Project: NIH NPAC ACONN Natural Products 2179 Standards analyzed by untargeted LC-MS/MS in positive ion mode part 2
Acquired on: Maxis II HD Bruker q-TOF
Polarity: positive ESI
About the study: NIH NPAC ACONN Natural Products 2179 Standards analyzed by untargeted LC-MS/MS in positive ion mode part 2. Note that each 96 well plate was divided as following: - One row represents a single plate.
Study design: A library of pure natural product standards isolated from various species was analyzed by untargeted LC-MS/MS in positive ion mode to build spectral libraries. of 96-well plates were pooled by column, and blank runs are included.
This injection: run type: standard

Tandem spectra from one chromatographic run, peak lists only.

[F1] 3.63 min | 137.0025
70.981 84
72.940 78
76.997 104
77.987 315
79.963 63
82.969 62
86.003 388
86.059 51
86.993 999
87.930 36
88.021 47
92.995 54
95.008 833
95.998 846
96.999 49
99.006 43
102.951 67
104.015 509
105.003 57
106.859 41
107.000 115
107.049 39
107.987 41
108.012 51
116.004 120
118.943 49
125.009 63
134.975 37

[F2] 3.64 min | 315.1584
107.087 34
119.089 37
131.088 41
133.067 37
137.132 60
139.117 59
144.087 109
145.085 33
147.112 47
149.056 60
166.995 41
168.964 83
171.116 52
175.051 33
203.184 71
211.110 35
215.107 38
218.079 36
230.021 40
235.195 70
241.074 93
273.018 50
273.078 43
275.063 40
279.240 76
297.142 40
298.152 44
315.155 999

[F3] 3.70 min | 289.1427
94.079 148
119.085 85
123.111 149
128.064 192
129.039 130
130.069 81
131.086 258
135.071 137
142.077 62
143.085 176
147.074 116
152.988 83
155.094 83
157.101 79
160.115 56
161.095 99
165.069 106
170.951 54
174.054 57
183.082 101
187.050 131
187.088 67
189.123 54
195.114 62
207.087 82
208.993 105
245.122 131
289.141 999

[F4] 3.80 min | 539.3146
81.067 151
107.049 159
128.160 193
129.076 174
130.061 165
163.149 164
178.129 169
189.165 202
192.103 170
194.140 154
199.073 158
215.030 170
215.139 193
223.040 239
228.106 147
239.133 147
242.062 155
249.151 157
259.141 229
270.053 365
281.152 999
285.154 224
305.112 218
306.166 149
308.186 290
478.297 213
479.273 146
496.800 151

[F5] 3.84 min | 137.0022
76.994 93
77.962 52
77.988 202
78.991 83
85.891 104
86.005 144
86.993 999
87.988 81
89.001 117
95.009 626
95.998 965
97.003 210
104.013 320
108.010 111
116.004 331
125.009 66

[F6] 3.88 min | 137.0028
77.988 99
78.993 136
86.002 128
86.992 731
87.081 111
95.010 999
95.999 654
96.999 104
99.005 174
99.042 50
102.954 138
104.015 350
105.014 142
116.007 531
116.076 116
120.963 42
125.007 180

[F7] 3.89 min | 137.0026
76.996 99
77.987 833
78.029 62
79.020 36
86.003 280
86.993 853
95.009 999
95.998 467
104.014 217
104.994 75
105.045 63
105.097 26
107.018 114
108.068 138
115.998 68
118.948 60
125.011 46

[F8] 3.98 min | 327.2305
75.027 107
77.000 276
95.087 97
96.022 173
97.066 183
97.099 133
105.067 115
107.084 176
114.098 104
123.116 189
128.080 100
129.061 207
133.104 252
140.982 93
149.133 243
157.103 103
159.118 144
162.137 95
170.095 128
173.136 107
184.063 133
189.088 91
189.116 136
223.166 102
284.035 130
310.281 146
310.308 136
327.234 999

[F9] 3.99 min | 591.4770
81.071 310
83.086 216
95.086 304
101.967 214
109.104 420
123.116 819
125.103 207
139.112 303
147.114 190
151.142 265
161.131 267
173.111 185
175.150 211
180.075 251
207.178 246
217.121 422
219.137 249
237.146 391
251.162 999
259.206 204
288.167 230
301.211 266
319.214 352
466.324 208
515.122 195
540.366 230
545.487 227
573.544 192

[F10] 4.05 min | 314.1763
109.103 45
110.106 47
120.033 34
146.059 74
147.050 40
167.089 57
171.067 39
174.052 36
175.064 373
176.068 102
184.082 103
188.070 115
190.096 37
192.967 50
196.086 57
200.070 94
202.085 85
204.068 45
216.100 368
217.104 85
220.132 42
228.982 34
230.123 219
244.106 234
255.003 40
259.112 34
286.184 306
314.175 999

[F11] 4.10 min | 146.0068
72.935 202
77.969 113
77.989 235
79.022 174
86.996 221
87.928 53
88.963 96
90.909 57
90.946 69
95.009 999
95.050 94
95.998 615
97.005 115
104.012 243
108.012 89
115.981 132
116.908 103
123.961 46
124.935 106
134.919 273

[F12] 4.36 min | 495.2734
119.086 21
149.131 30
151.112 16
231.134 18
243.141 28
257.147 13
275.125 626
276.133 123
293.138 53
416.288 21
478.305 14
495.275 999

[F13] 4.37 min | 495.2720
231.133 14
243.133 33
275.089 25
275.126 636
275.188 15
276.131 95
293.137 29
459.002 16
495.274 999

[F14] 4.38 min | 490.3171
95.086 347
97.104 208
119.085 318
123.117 244
125.065 290
133.064 304
133.104 268
139.077 452
147.081 175
147.119 285
151.074 210
151.114 224
153.156 162
159.114 215
161.131 651
165.131 158
175.148 207
179.146 427
183.071 179
203.143 999
207.141 231
208.146 226
217.125 522
221.152 294
231.136 179
235.137 158
253.139 586
441.202 163

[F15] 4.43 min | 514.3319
95.087 46
119.084 66
144.082 44
145.099 45
154.066 999
155.072 440
156.080 383
157.100 66
158.097 56
159.118 82
168.083 183
169.089 104
182.094 88
183.105 55
194.097 43
195.106 84
196.111 45
197.143 44
209.120 98
222.127 54
223.137 65
224.143 715
225.148 159
411.253 60
426.275 83
496.324 66
498.300 140
499.310 113

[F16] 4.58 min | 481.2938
93.073 17
95.084 32
105.043 20
108.022 22
108.085 21
109.101 34
119.088 21
138.051 18
147.010 19
149.092 22
155.003 18
159.118 18
168.969 18
233.157 19
235.893 23
241.075 23
243.135 232
261.039 21
261.143 312
279.160 21
280.161 21
281.051 26
284.162 18
301.125 23
371.779 19
396.121 43
409.126 23
481.294 999

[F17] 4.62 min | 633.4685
123.011 18
123.119 20
135.042 35
152.985 16
205.141 16
217.152 16
222.156 22
229.120 16
231.238 18
270.240 36
287.249 17
293.124 20
303.236 17
315.257 17
317.170 16
319.229 23
337.234 142
340.088 16
353.272 23
369.259 15
377.243 17
387.230 18
401.227 16
405.235 17
503.376 15
541.308 16
546.316 20
633.470 999

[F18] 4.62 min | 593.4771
70.068 49
95.088 196
105.071 44
113.060 60
121.102 49
123.114 42
133.100 46
136.980 59
137.127 54
147.116 111
157.102 67
159.115 77
211.048 43
217.159 999
218.160 96
231.139 80
257.117 57
279.157 60
279.235 57
289.151 49
297.248 61
299.065 67
310.310 82
311.313 48
335.068 42
360.265 221
361.253 137
593.481 96

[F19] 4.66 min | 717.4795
109.102 8
119.086 8
202.155 7
261.977 8
337.029 8
480.299 7
484.215 13
484.304 364
485.309 102
486.313 9
538.077 7
582.251 13
638.317 13
639.316 9
717.485 999

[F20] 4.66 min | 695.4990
95.087 35
107.084 22
109.100 36
133.103 49
147.117 37
154.124 29
157.101 24
161.132 29
189.163 48
190.171 26
199.147 26
217.159 999
218.161 140
228.157 22
234.186 75
444.314 141
445.308 41
462.323 505
463.325 112

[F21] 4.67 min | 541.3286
79.053 6
111.120 6
117.029 6
131.047 66
142.942 5
145.102 6
149.061 17
174.102 53
177.127 7
203.146 17
225.090 7
265.139 21
281.149 12
282.161 102
283.166 26
376.200 11
431.243 5
541.332 999

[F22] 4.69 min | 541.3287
131.005 6
131.046 108
132.053 17
145.063 7
174.101 64
175.106 7
192.114 10
217.160 6
225.087 13
265.142 19
270.246 5
278.183 5
281.151 10
282.159 96
283.164 18
541.332 999

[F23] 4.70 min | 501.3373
94.073 247
105.069 356
107.086 305
109.101 577
119.048 254
121.100 319
123.117 999
147.117 658
157.103 517
161.081 239
165.127 301
171.117 311
194.124 284
195.081 356
207.119 259
221.133 441
221.198 251
225.089 236
225.156 279
241.123 261
241.161 331
242.169 282
250.105 298
257.151 377
342.196 268
349.219 595
405.288 272
483.355 362

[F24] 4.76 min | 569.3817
235.132 59
257.151 28
275.161 7
335.220 340
336.222 47
569.385 999

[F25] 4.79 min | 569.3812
147.119 7
235.131 94
236.133 8
257.153 24
335.220 335
336.224 50
569.386 999

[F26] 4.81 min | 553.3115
73.047 27
79.019 72
91.056 49
95.091 29
133.104 40
149.132 36
175.017 69
193.027 27
223.069 25
225.041 82
251.047 999
252.052 138
269.064 29
279.221 25
297.089 27
299.065 57
307.111 578
308.111 63
363.175 945
364.176 191
371.105 37
418.783 33
418.963 28
419.236 673
420.240 134
475.166 25
475.299 379
476.304 89

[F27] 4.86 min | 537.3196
91.053 33
117.074 25
119.088 22
161.093 24
161.135 27
217.159 37
243.100 39
243.136 381
261.100 22
261.145 999
262.148 82
279.161 38
282.279 59
299.306 52
299.349 21
317.144 52
317.175 186
318.177 52
537.318 272

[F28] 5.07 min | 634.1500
94.071 14
115.087 15
154.165 15
162.910 14
207.102 14
223.067 17
225.040 12
228.036 17
229.042 17
282.154 16
283.028 12
285.044 15
299.053 16
302.063 13
307.087 9
309.275 12
313.210 33
356.075 9
357.073 11
358.080 23
360.088 21
368.132 12
385.237 11
421.221 10
497.161 10
524.128 10
631.406 13
634.156 999

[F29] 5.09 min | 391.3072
75.030 15
77.003 26
78.992 10
79.020 146
79.041 16
93.038 10
96.995 12
97.031 17
99.060 18
103.059 10
113.028 21
123.079 11
125.064 21
131.091 14
137.990 12
138.009 12
145.115 16
147.086 9
163.114 14
166.999 9
172.121 18
205.018 9
242.147 15
254.223 13
267.095 11
273.220 9
346.823 13
391.308 999

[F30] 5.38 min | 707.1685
90.976 15
91.056 23
140.071 14
164.093 22
170.059 29
182.897 20
186.045 18
205.168 19
208.196 20
213.096 19
225.046 24
226.021 15
235.020 14
254.942 19
260.146 23
278.148 15
287.008 22
301.068 27
356.068 17
357.072 41
363.039 16
371.156 32
437.188 20
448.123 21
454.871 18
539.071 17
636.002 20
707.172 999

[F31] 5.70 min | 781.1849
73.047 54
92.055 24
107.965 32
168.053 23
193.123 16
223.057 17
284.029 17
286.994 37
295.114 19
299.066 23
300.068 25
301.059 39
303.019 17
356.063 21
358.065 51
360.030 15
361.064 19
372.099 25
374.120 16
374.942 18
397.476 25
477.324 17
481.240 20
495.271 22
506.105 17
517.384 19
538.410 17
781.190 999

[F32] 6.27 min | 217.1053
80.945 309
82.944 64
91.056 122
94.897 96
94.942 46
130.073 75
130.923 77
133.924 58
147.064 132
151.945 86
155.959 64
175.920 51
217.103 999

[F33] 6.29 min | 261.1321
74.937 55
92.945 29
107.084 34
133.099 65
139.957 22
143.088 47
145.067 26
146.073 19
152.986 68
154.947 21
156.964 39
161.092 37
164.104 26
164.946 49
170.997 276
174.974 29
178.984 17
180.986 31
184.941 20
187.117 43
189.007 41
189.094 32
194.005 37
203.031 25
203.081 18
233.904 93
256.894 25
261.131 999

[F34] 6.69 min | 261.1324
81.033 39
92.947 41
105.021 27
115.966 70
124.933 32
133.068 36
133.970 34
136.930 24
146.070 47
152.989 46
153.987 29
156.965 60
162.944 39
165.056 25
170.993 66
171.966 26
175.997 30
180.989 40
183.969 26
188.079 22
190.084 26
194.009 108
203.994 21
204.105 46
221.900 23
228.897 26
251.911 21
261.130 999

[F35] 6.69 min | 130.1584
98.961 110
130.159 999

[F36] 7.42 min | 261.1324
90.978 37
92.945 51
105.072 47
107.041 35
107.073 45
107.969 26
126.939 31
129.067 48
145.068 39
164.112 38
164.941 32
170.994 117
175.116 19
188.121 35
189.145 26
193.991 26
220.169 33
228.897 51
229.902 32
233.912 28
261.130 999

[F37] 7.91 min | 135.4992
70.956 129
71.926 91
72.937 734
74.974 277
76.999 172
77.986 383
86.005 226
86.992 646
87.931 199
88.968 132
90.946 698
91.949 114
92.057 145
95.011 672
95.999 999
97.008 122
99.006 113
99.939 130
100.942 549
104.013 702
105.004 110
107.996 232
108.957 330
116.909 105
117.920 134
125.012 100
125.970 144
126.969 92

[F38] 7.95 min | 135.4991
71.927 120
72.939 419
78.980 143
86.004 415
86.992 441
87.017 84
89.939 178
90.948 999
95.009 927
95.998 944
97.005 193
100.942 180
104.017 208
105.941 93
108.961 255
109.013 60
116.906 45
117.910 50
118.992 89
123.995 130
125.987 64

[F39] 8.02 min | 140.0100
78.995 479
79.020 250
80.990 161
83.949 116
92.994 96
95.011 167
96.994 96
97.008 336
99.001 999
99.101 69
104.951 64
107.964 154
108.982 71
110.010 259
110.976 68
111.952 60
115.003 84
115.025 98
116.975 81
117.013 147
119.009 121
120.026 73
122.987 82
124.965 538
125.001 233
125.973 276
127.989 54
129.967 85

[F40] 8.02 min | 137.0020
71.007 21
76.996 41
77.988 274
78.992 29
86.004 251
86.992 999
87.930 38
87.995 100
89.016 22
95.009 992
95.999 847
97.001 57
99.007 38
102.951 36
104.015 426
108.994 41
109.026 23
116.006 300
118.949 41
120.966 22
125.012 143

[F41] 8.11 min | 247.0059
79.021 25
90.903 120
90.988 24
99.002 53
108.913 28
109.981 31
124.983 45
125.002 207
125.974 65
126.998 25
140.996 200
143.011 598
143.983 370
145.013 26
153.895 152
157.012 20
159.007 999
168.918 299
168.992 333
169.993 33
171.906 244
171.975 34
173.902 27
185.006 22
186.928 514
187.002 720
189.917 69
204.936 69

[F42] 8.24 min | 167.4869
72.936 186
78.012 109
79.019 115
80.022 99
87.019 106
88.968 119
90.943 188
92.995 137
95.009 107
95.022 99
100.002 704
100.994 136
101.998 729
104.013 123
106.980 101
108.018 170
109.009 222
123.991 133
133.909 122
134.921 379
134.957 999
137.943 108
138.018 131
138.992 102
150.954 330
152.930 141
152.967 412
155.955 123

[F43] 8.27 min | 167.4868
71.919 97
78.003 99
79.021 113
90.948 427
99.986 105
100.002 390
100.992 137
101.998 945
102.971 118
104.009 121
108.016 247
108.958 233
109.006 309
111.002 290
116.910 257
119.932 109
120.980 147
123.991 144
134.918 418
134.958 999
138.952 223
144.989 99
150.952 218
152.931 263
152.967 597
156.945 103
157.008 93
158.942 109

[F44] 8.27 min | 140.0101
78.995 121
80.990 197
97.007 999
99.004 432
101.979 61
106.956 260
107.961 89
108.970 37
110.009 59
111.022 58
122.966 83
124.943 56
124.965 44
125.001 125
125.974 106

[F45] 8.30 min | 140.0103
78.996 330
88.994 119
90.994 56
92.992 109
95.012 125
97.007 999
99.002 949
101.992 78
105.958 53
105.999 103
109.001 93
109.957 115
109.975 73
110.011 391
111.994 59
115.009 69
118.052 56
119.014 81
120.044 116
120.991 52
124.958 361
124.998 74
125.953 67
125.971 208
127.958 107

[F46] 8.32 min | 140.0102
78.996 439
80.994 354
88.992 148
90.989 97
93.947 126
97.007 999
99.003 741
101.990 119
106.995 108
109.011 97
109.982 254
118.992 83
119.013 105
120.980 99
122.987 63
124.964 550
125.001 174
125.957 164
125.978 119
126.978 152
127.949 67
127.989 121
129.964 77

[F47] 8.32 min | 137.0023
76.997 169
77.987 223
78.991 49
80.918 38
86.004 246
86.993 804
87.075 79
87.998 50
92.986 51
95.009 999
95.999 668
99.003 44
100.056 70
102.937 49
102.957 47
103.995 48
104.015 502
104.993 26
105.938 34
108.014 52
109.004 34
116.007 128
125.008 57
126.906 21
134.917 26

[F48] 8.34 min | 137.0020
72.990 44
76.995 41
77.987 155
78.061 40
78.995 23
86.002 397
86.993 827
87.931 47
88.001 92
90.941 28
95.009 999
95.998 759
96.996 66
97.992 36
98.995 46
101.994 51
102.953 63
104.015 607
104.137 33
105.010 49
106.999 51
116.007 127
116.910 23
120.938 29

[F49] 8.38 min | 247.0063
80.991 40
90.903 69
99.003 48
108.912 99
109.978 95
125.002 395
125.103 37
125.973 72
126.924 72
135.916 41
140.997 297
143.012 376
143.984 334
153.894 422
157.015 46
159.008 999
160.010 82
161.990 63
168.918 153
168.991 373
171.903 302
173.901 62
180.958 34
186.930 622
186.969 47
187.002 874
189.916 176
204.936 53

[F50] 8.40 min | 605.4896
137.924 74
149.948 39
152.946 421
153.943 35
155.934 183
156.934 38
170.958 999
172.954 46
173.944 62
173.999 47
188.969 180
247.928 61
249.892 35
319.930 70
341.932 53
454.921 43
527.481 77
536.487 34
537.482 34
544.499 63
545.491 681
545.945 51
545.990 71
546.480 76
565.967 124
566.482 72
575.477 123
575.991 38

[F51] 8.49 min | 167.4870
72.938 138
78.013 297
79.019 223
88.012 104
88.971 135
90.925 87
90.944 303
91.986 152
93.991 100
100.002 589
101.006 172
101.999 999
102.998 82
108.016 309
109.006 316
111.005 113
117.024 86
119.008 109
120.940 136
120.981 156
134.919 386
134.954 616
138.991 259
150.920 92
152.931 107
152.967 237
154.963 147
158.945 92
